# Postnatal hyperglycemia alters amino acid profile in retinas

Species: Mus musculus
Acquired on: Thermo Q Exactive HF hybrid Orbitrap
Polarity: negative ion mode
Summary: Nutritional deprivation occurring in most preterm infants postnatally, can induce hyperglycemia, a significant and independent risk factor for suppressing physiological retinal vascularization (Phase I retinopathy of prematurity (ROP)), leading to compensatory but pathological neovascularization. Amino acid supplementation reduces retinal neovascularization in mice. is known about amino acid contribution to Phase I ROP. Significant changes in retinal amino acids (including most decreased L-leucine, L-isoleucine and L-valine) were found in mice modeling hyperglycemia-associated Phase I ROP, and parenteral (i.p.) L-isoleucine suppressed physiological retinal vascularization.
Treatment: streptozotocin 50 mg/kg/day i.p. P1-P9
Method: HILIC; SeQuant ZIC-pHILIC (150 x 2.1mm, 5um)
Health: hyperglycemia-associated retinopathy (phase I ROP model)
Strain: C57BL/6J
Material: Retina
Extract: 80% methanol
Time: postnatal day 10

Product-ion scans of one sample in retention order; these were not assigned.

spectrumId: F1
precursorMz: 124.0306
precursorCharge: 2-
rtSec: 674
masses: [79.9561]
heights: [100]

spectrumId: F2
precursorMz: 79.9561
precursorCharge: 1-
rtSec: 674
masses: [58.8970,79.9561]
heights: [1,100]

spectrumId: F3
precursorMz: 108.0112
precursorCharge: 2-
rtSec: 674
masses: [63.9612,64.9691]
heights: [100,8]

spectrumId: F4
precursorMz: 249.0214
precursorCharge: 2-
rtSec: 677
masses: [79.9561,124.0062]
heights: [30,100]

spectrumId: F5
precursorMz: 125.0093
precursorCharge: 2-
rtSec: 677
masses: [79.9561,80.9555,125.0103]
heights: [100,30,69]

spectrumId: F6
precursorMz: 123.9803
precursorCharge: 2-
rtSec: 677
masses: [79.9561]
heights: [100]

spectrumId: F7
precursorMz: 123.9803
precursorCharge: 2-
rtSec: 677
masses: [79.9561]
heights: [100]

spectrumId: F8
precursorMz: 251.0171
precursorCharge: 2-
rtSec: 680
masses: [79.9561,81.9519,124.0062,126.0018]
heights: [29,26,100,85]

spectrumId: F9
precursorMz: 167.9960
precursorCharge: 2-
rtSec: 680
masses: [79.9561,124.0061]
heights: [36,100]

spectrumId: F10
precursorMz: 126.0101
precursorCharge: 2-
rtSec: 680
masses: [81.9519,81.9600]
heights: [100,14]

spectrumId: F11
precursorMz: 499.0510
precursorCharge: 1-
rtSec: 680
masses: [79.9561,124.0062,249.0217,374.0361]
heights: [21,100,66,8]

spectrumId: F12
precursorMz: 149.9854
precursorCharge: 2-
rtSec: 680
masses: [62.7757,69.8371,79.9559,123.2652,134.8289,149.9856]
heights: [3,4,3,4,3,100]
